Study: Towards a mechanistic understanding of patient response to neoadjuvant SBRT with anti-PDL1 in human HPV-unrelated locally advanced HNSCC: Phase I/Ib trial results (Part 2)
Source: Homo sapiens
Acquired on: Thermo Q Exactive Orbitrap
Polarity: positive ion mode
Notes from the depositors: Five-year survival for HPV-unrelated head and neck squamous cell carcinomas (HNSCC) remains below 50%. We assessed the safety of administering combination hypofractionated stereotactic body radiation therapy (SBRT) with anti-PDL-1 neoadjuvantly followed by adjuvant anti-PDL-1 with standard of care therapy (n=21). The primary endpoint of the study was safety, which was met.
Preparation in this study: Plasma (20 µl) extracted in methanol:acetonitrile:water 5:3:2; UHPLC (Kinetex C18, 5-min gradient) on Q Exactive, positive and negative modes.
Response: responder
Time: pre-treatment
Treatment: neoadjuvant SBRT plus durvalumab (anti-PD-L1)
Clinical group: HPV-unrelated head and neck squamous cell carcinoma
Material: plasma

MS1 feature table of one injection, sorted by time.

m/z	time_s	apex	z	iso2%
219.976	166	4.8e3	-	-
421.352	166	4.1e3	-	-
112.520	166	3.6e3	-	-
133.033	166	3.4e3	-	-
407.748	166	3.3e3	-	-
733.613	166	2.8e3	-	-
415.281	166	1.9e3	-	-
774.541	166	1.9e3	-	-
130.050	166	1.8e3	-	-
93.057	166	1.7e3	-	-
805.052	166	3.4e3	-	-
455.296	166	3.0e3	-	-
425.287	166	2.5e3	-	-
195.122	167	2.3e3	-	-
121.023	167	2.2e3	-	-
550.628	167	1.7e3	-	-
151.097	167	3.3e3	-	-
838.631	167	2.6e3	-	-
553.389	167	1.9e3	-	-
352.321	167	1.8e3	-	-
337.167	168	1.6e4	-	-
339.163	168	8.0e3	-	-
178.991	168	4.1e3	-	-
172.152	168	2.7e3	-	-
132.102	168	2.6e3	-	-
454.292	168	8.8e3	-	-
700.571	168	7.6e3	-	-
820.525	168	6.1e3	-	-
209.013	168	6.0e3	-	-
744.589	168	5.3e3	-	-
798.536	168	4.0e3	-	-
797.588	168	3.7e3	-	-
771.068	168	3.6e3	-	-
722.553	168	3.2e3	-	-
758.569	169	4.0e5	1	-
782.568	169	2.9e5	-	-
781.555	169	6.0e4	-	-
141.983	169	2.8e4	-	-
812.616	169	2.4e4	-	-
468.308	169	1.2e4	1	-
157.988	169	1.1e4	-	-
480.308	169	8.5e3	1	-
793.557	169	7.8e3	-	-
814.625	169	4.8e3	-	-
796.076	169	4.0e3	-	-
256.299	169	3.9e3	-	-
531.407	169	3.9e3	-	-
783.068	169	3.9e3	-	-
490.290	169	3.3e3	-	-
818.603	169	2.9e3	-	-
833.650	169	2.8e3	-	-
768.551	169	2.8e3	-	-
824.554	169	2.8e3	-	-
718.538	169	2.5e3	-	-
368.425	169	2.1e3	-	-
90.091	169	2.0e3	-	-
765.556	169	1.9e3	2	-
132.055	169	1.9e3	-	-
148.112	169	1.8e3	-	-
502.290	169	3.2e3	-	-
98.984	169	2.2e3	-	-
177.952	169	2.2e3	-	-
269.226	170	3.7e4	1	-
354.336	170	4.1e3	-	-
601.485	170	3.4e3	-	-
700.527	170	3.1e3	-	-
774.600	170	2.8e3	-	-
114.016	170	2.4e3	-	-
735.572	170	5.2e3	-	-
107.070	170	2.6e3	-	-
151.123	170	1.9e3	-	-
166.989	170	1.8e3	-	-
805.052	170	1.8e3	-	-
182.022	171	4.6e3	-	-
407.748	171	4.0e3	2	-
866.539	171	3.1e3	-	-
673.528	171	1.7e3	-	-
186.986	171	1.5e3	-	-
297.290	171	3.8e4	-	-
91.006	171	5.8e3	-	-
238.004	171	2.6e3	-	-
803.539	171	2.0e3	-	-
718.573	171	1.9e3	-	-
153.045	171	1.9e3	-	-
172.103	171	1.6e3	-	-
544.339	172	1.5e5	1	6
784.582	172	7.7e4	-	-
566.321	172	3.7e4	1	-
216.981	172	1.7e4	-	-
814.686	172	7.5e3	-	-
730.594	172	5.8e3	-	-
210.127	172	5.0e3	-	-
140.904	172	3.8e3	-	-
770.603	172	3.5e3	-	-
745.556	172	3.2e3	-	-
185.988	172	2.6e3	-	-
751.572	172	2.3e3	-	-
840.508	172	2.2e3	-	-
745.591	172	2.2e3	-	-
743.541	172	1.5e3	-	-
